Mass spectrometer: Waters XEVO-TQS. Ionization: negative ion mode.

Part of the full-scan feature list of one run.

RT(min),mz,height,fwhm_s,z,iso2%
9.18,699.359,3.5e7,14,-,-
9.18,699.295,3.5e7,14,-,-
9.18,699.103,3.4e7,14,-,-
9.18,699.231,3.4e7,14,-,-
9.18,699.039,2.9e7,14,-,-
9.18,699.551,2.9e7,14,-,-
9.18,699.167,2.9e7,14,-,-
9.18,699.871,2.7e7,14,-,-
9.18,699.679,2.7e7,14,-,-
9.18,698.975,2.7e7,14,-,-
9.18,700.191,2.2e7,14,-,-
9.18,691.421,2.0e7,35,-,-
9.18,700.512,2.0e7,16,-,-
9.18,691.165,2.0e7,33,-,-
9.18,691.229,2.0e7,37,-,-
9.18,691.549,2.0e7,37,-,-
9.18,691.357,1.9e7,39,-,-
9.18,691.485,1.9e7,47,-,-
9.18,698.911,1.9e7,16,-,-
9.18,691.677,1.8e7,45,-,-
9.18,691.741,1.5e7,45,-,-
9.18,692.125,1.5e7,33,-,-
9.18,691.997,1.4e7,41,-,-
9.18,691.805,1.3e7,39,-,-
9.18,691.037,1.3e7,45,-,-
9.18,645.583,1.3e7,43,-,-
9.18,692.061,1.3e7,39,-,-
9.18,692.253,1.2e7,33,-,-
9.18,645.391,1.2e7,43,-,-
9.18,700.704,1.2e7,14,-,-
9.18,700.768,1.2e7,14,-,-
9.18,701.024,1.1e7,10,-,-
9.18,692.509,1.1e7,39,-,-
9.21,691.101,2.0e7,37,-,-
9.24,316.819,3.8e7,8,-,-
9.24,317.011,3.4e7,8,-,-
9.24,316.691,3.3e7,8,-,-
9.24,316.947,3.2e7,8,-,-
9.24,316.883,3.1e7,10,-,-
9.24,317.075,3.1e7,12,-,-
9.24,316.755,3.0e7,8,-,-
9.24,316.563,2.6e7,10,-,-
9.24,316.499,2.4e7,10,-,-
9.24,316.435,2.3e7,12,-,-
9.24,316.627,2.2e7,10,-,-
9.24,158.208,1.4e7,122,-,-
9.24,316.371,1.3e7,35,-,-
9.24,249.330,1.3e7,53,-,-
9.28,248.241,1.4e7,59,-,-
9.31,134.898,2.6e7,10,-,-
9.31,134.962,2.6e7,8,-,-
9.31,134.770,2.4e7,10,-,-
9.31,134.834,2.2e7,14,-,-
9.31,132.849,2.2e7,12,-,-
9.31,132.913,2.2e7,10,-,-
9.31,132.721,2.1e7,14,-,-
9.31,132.785,2.0e7,14,-,-
9.31,134.642,2.0e7,12,-,-
9.31,135.090,2.0e7,16,-,-
9.31,132.977,2.0e7,12,-,-
9.31,134.706,1.9e7,14,-,-
9.31,133.041,1.9e7,12,-,-
9.31,132.657,1.9e7,14,-,-
9.31,134.514,1.9e7,10,-,-
9.31,134.578,1.8e7,12,-,-
9.31,135.026,1.8e7,12,-,-
9.31,133.105,1.8e7,10,-,-
9.31,132.529,1.8e7,12,-,-
9.31,132.593,1.7e7,12,-,-
9.31,132.465,1.4e7,10,-,-
9.31,135.154,1.4e7,14,-,-
9.31,134.450,1.3e7,16,-,-
9.31,133.233,1.2e7,6,-,-
9.31,132.401,1.1e7,14,-,-
9.31,133.169,1.1e7,18,-,-
9.38,190.867,2.2e7,8,-,-
9.38,191.123,2.1e7,8,-,-
9.38,190.931,2.0e7,8,-,-
9.38,191.059,1.8e7,8,-,-
9.38,190.995,1.7e7,10,-,-
9.38,190.675,1.7e7,8,-,-
9.38,190.803,1.7e7,8,-,-
9.38,190.739,1.6e7,8,-,-
9.38,190.611,1.6e7,8,-,-
9.38,191.187,1.4e7,8,-,-
9.38,174.986,1.4e7,8,-,-
9.38,190.547,1.3e7,8,-,-
9.38,174.922,1.3e7,8,-,-
9.38,190.483,1.3e7,14,-,-
9.38,174.666,1.2e7,8,-,-
9.38,190.419,1.2e7,8,-,-
9.38,147.065,1.2e7,10,-,-
9.41,175.050,1.6e7,10,-,-
9.41,174.730,1.5e7,10,-,-
9.41,175.178,1.5e7,12,-,-
9.41,174.858,1.4e7,10,-,-
9.41,174.794,1.4e7,8,-,-
9.41,175.114,1.3e7,8,-,-
9.41,174.538,1.2e7,8,-,-
9.41,174.602,1.1e7,8,-,-
